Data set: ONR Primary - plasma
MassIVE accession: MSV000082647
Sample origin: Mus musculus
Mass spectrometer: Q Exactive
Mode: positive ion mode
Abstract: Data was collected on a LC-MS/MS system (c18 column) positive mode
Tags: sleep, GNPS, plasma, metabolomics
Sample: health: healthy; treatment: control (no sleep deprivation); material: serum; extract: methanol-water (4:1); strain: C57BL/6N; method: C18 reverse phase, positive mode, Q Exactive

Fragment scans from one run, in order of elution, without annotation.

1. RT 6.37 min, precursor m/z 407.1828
407.183: 100%
343.157: 20%
325.146: 17%
366.172: 13%
384.159: 3%
323.129: 2%
129.053: 2%
292.189: 2%
344.154: 2%
260.942: 1%
237.165: 1%
116.892: 1%

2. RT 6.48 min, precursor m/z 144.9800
121.966: 100%
62.929: 22%
144.982: 19%
103.956: 15%
122.019: 4%
135.982: 2%

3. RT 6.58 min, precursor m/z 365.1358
365.136: 100%
343.157: 2%
250.254: 2%
347.295: 2%
70.065: 2%
71.086: 2%
331.263: 2%
261.107: 1%
323.130: 1%
95.086: 1%
116.071: 1%
121.102: 1%
57.070: 1%
136.063: 1%
327.318: 1%
184.189: 1%
69.070: 1%
83.086: 1%
65.897: 1%
56.966: 1%

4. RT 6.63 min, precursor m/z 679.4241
341.179: 100%
359.190: 67%
382.205: 27%
342.182: 10%
400.217: 9%
360.193: 6%
377.200: 6%
89.060: 5%
383.206: 3%
373.206: 2%
56.965: 2%
133.086: 2%

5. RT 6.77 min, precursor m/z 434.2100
404.160: 100%
434.207: 29%
419.184: 21%
374.186: 13%
405.163: 9%
344.141: 8%
386.150: 5%
359.163: 4%
345.147: 3%
311.189: 3%
416.197: 3%
281.815: 2%
151.061: 2%

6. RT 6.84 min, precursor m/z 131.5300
87.004: 100%
88.004: 59%
113.964: 40%
77.999: 28%
110.020: 26%
111.020: 23%
97.010: 16%
89.002: 12%
115.964: 12%
94.012: 7%
99.014: 7%
95.012: 5%
112.018: 5%
96.009: 4%
98.007: 4%
78.999: 3%
100.014: 3%
90.008: 3%
85.007: 3%
116.972: 2%
117.960: 2%
72.937: 2%

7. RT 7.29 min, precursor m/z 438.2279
299.237: 100%
392.284: 31%
180.122: 19%
337.181: 13%
374.273: 12%
319.750: 11%
420.278: 9%
299.739: 8%
189.128: 7%
415.298: 7%
89.060: 4%
355.191: 4%
378.210: 4%
308.243: 3%
177.006: 3%
57.070: 3%
133.085: 2%
169.115: 2%
121.101: 2%
396.211: 2%
409.260: 2%
356.190: 2%
95.086: 2%
71.086: 2%
174.990: 2%

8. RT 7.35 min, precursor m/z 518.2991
145.068: 100%
147.047: 59%
95.016: 46%
189.094: 32%
77.005: 26%
321.171: 17%
191.073: 14%
233.120: 12%
118.032: 12%
239.094: 8%
161.100: 8%
117.073: 8%
89.060: 6%
121.032: 3%
114.073: 3%
265.112: 3%
146.071: 3%
165.058: 3%
91.057: 3%
221.084: 2%

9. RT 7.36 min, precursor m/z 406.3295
406.329: 100%
81.070: 6%
69.034: 3%
95.085: 3%
69.070: 2%
365.218: 2%
67.055: 2%
336.219: 2%
337.223: 2%
324.750: 2%
84.955: 2%
70.073: 2%
404.047: 2%
80.949: 2%
366.342: 2%
84.059: 1%
109.101: 1%

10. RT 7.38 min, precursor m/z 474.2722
189.094: 100%
147.047: 41%
95.016: 29%
145.068: 27%
277.146: 26%
77.005: 23%
89.060: 10%
430.152: 5%
241.987: 5%
112.060: 5%
67.055: 5%
57.070: 4%

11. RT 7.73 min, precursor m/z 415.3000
376.319: 100%
374.303: 62%
377.322: 58%
378.324: 15%
119.086: 11%
375.171: 8%
375.307: 7%
319.109: 7%
263.046: 6%
57.070: 5%
313.204: 3%
89.060: 3%
374.257: 3%
377.370: 2%

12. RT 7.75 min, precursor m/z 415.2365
374.303: 100%
313.205: 87%
376.318: 31%
374.174: 31%
331.215: 27%
295.193: 25%
336.221: 20%
119.086: 14%
377.322: 14%
131.001: 9%
375.177: 8%
373.178: 7%
354.233: 5%
415.239: 5%
377.247: 4%
314.209: 4%
319.108: 4%
89.060: 3%
378.323: 3%
369.230: 3%
95.086: 3%
69.071: 3%
327.221: 3%
56.965: 3%
335.219: 3%
375.307: 2%
139.056: 2%
55.055: 2%

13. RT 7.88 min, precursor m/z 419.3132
337.205: 100%
355.216: 70%
378.232: 35%
311.225: 20%
309.210: 15%
338.208: 11%
419.313: 11%
57.070: 4%
369.229: 4%
71.086: 3%
379.234: 3%
67.055: 3%
83.086: 3%
363.172: 3%
402.895: 3%
251.046: 3%
81.070: 2%
302.134: 2%
109.101: 2%
373.234: 2%
194.847: 2%
64.061: 2%

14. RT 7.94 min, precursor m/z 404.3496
404.350: 100%
95.086: 1%
67.055: 1%

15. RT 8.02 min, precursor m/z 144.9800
121.966: 100%
103.956: 22%
62.929: 22%
144.982: 15%
131.962: 3%

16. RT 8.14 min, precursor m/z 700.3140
659.287: 100%
660.292: 20%
700.314: 10%
59.050: 2%

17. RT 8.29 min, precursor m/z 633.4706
633.473: 100%
59.050: 11%
111.044: 9%
339.254: 6%
129.055: 6%
272.275: 6%
516.145: 5%
149.859: 5%

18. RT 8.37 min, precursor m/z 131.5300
88.004: 100%
87.004: 68%
111.020: 44%
113.964: 29%
97.010: 28%
89.002: 22%
115.964: 21%
77.999: 20%
110.020: 19%
112.018: 11%
95.012: 8%
94.012: 6%
78.999: 6%
98.007: 6%
100.014: 5%
99.014: 5%
117.960: 4%
116.972: 4%
96.009: 4%
90.009: 2%

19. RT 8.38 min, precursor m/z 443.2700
341.237: 100%
364.252: 30%
323.225: 30%
359.248: 14%
342.240: 9%
397.262: 5%
355.252: 4%
324.227: 4%
382.264: 3%
228.057: 3%
89.060: 2%
95.086: 2%
193.906: 2%
109.101: 2%

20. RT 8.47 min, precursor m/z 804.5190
538.258: 100%
271.996: 47%
184.074: 39%
223.975: 26%
199.975: 26%
381.297: 23%
436.225: 22%
341.305: 20%
115.037: 15%
181.964: 11%
410.207: 11%
449.194: 9%
372.172: 7%
466.237: 7%
433.226: 6%
59.050: 6%
448.224: 6%
539.261: 6%
407.186: 6%
197.962: 5%
83.010: 5%
389.175: 4%
419.186: 4%
222.991: 4%
141.155: 4%
390.183: 4%
71.086: 4%
380.413: 3%

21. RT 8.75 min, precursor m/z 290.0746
267.059: 100%
290.074: 51%
265.043: 27%
125.997: 16%
121.966: 14%
166.970: 8%
163.018: 8%
139.923: 6%
150.993: 5%
249.158: 5%
281.076: 4%
288.060: 4%
151.123: 4%
287.213: 4%
68.908: 4%
245.018: 3%
79.965: 3%
80.948: 3%

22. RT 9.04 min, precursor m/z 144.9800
121.966: 100%
103.956: 24%
62.929: 23%
144.982: 15%
131.962: 3%

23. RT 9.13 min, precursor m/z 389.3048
389.308: 100%
371.295: 46%
177.091: 18%
109.065: 14%
161.096: 9%
165.091: 8%
347.294: 8%
57.070: 7%
329.283: 6%
135.080: 6%
81.070: 3%
71.086: 3%
119.085: 3%
372.300: 3%
203.106: 3%
95.085: 3%
123.080: 2%
105.070: 2%
85.065: 2%
97.101: 2%
93.070: 2%
143.085: 2%
175.112: 2%
69.070: 2%
353.283: 2%
117.070: 2%
133.101: 2%
55.055: 2%

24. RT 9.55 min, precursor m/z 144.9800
121.966: 100%
62.929: 23%
103.956: 22%
144.982: 16%
131.962: 3%

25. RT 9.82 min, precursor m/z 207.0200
115.964: 100%
156.991: 23%
133.975: 18%
184.002: 8%
165.991: 6%
207.018: 5%
116.973: 4%
129.980: 3%
138.980: 2%

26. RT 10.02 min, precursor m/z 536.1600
299.062: 100%
167.055: 39%
149.045: 19%
91.058: 15%
281.051: 12%
415.038: 12%
115.964: 11%
73.047: 11%
344.976: 10%
225.043: 10%
239.095: 5%
299.093: 5%
300.063: 4%
190.072: 3%
181.905: 3%
237.918: 3%
270.902: 3%
230.091: 2%
83.919: 2%

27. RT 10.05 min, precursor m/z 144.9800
121.966: 100%
103.956: 22%
62.929: 21%
144.982: 16%
131.962: 3%

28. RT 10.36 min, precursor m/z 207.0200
115.964: 100%
156.991: 24%
133.975: 20%
184.002: 9%
207.018: 6%
165.991: 6%
116.973: 4%
129.979: 3%
138.980: 3%
165.114: 2%

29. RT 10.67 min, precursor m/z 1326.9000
495.266: 100%
439.203: 54%
551.327: 43%
383.142: 33%
607.393: 31%
496.266: 31%
608.396: 21%
440.208: 20%
663.452: 15%
327.079: 14%
552.335: 13%
57.070: 12%
664.464: 5%
384.148: 4%

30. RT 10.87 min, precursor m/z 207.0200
115.964: 100%
156.991: 23%
133.975: 21%
184.001: 7%
165.991: 7%
207.017: 5%
116.973: 4%
129.980: 3%
138.980: 3%
142.975: 2%

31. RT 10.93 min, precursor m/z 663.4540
495.267: 100%
439.201: 67%
383.141: 42%
551.326: 40%
327.077: 31%
57.070: 25%
607.394: 19%
496.266: 9%
277.018: 5%
463.010: 5%
306.786: 4%
139.971: 4%
77.884: 4%

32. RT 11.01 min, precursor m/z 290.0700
267.059: 100%
265.041: 19%
163.018: 14%
166.970: 11%
125.997: 11%
115.964: 7%
206.183: 6%
244.213: 6%
267.111: 6%
108.930: 5%
62.920: 5%

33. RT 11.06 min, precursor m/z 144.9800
121.966: 100%
62.929: 24%
103.956: 23%
144.982: 17%
131.962: 3%

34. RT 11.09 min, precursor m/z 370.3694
311.294: 100%
370.367: 36%
312.298: 10%
91.058: 5%
310.962: 5%
134.936: 5%
81.065: 4%

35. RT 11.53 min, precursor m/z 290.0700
267.059: 100%
290.073: 64%
265.042: 35%
244.904: 22%
163.017: 20%
267.920: 20%
166.971: 8%
125.998: 7%
150.993: 7%
288.059: 6%
222.001: 6%
151.123: 5%
180.158: 4%
102.956: 4%
179.887: 4%
75.068: 4%
57.927: 4%
126.169: 4%

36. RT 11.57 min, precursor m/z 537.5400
282.279: 100%
281.294: 24%
299.305: 19%
283.283: 4%
282.309: 4%
117.959: 3%
217.218: 2%
300.311: 2%
264.890: 2%
181.841: 2%

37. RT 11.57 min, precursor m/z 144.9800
121.966: 100%
62.929: 24%
103.956: 22%
144.982: 17%
131.962: 3%

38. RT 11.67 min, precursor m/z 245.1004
245.100: 100%
180.955: 44%
116.952: 30%
203.971: 28%
134.962: 12%
163.099: 5%
162.066: 5%
162.945: 5%
194.969: 4%
203.092: 4%
59.930: 3%
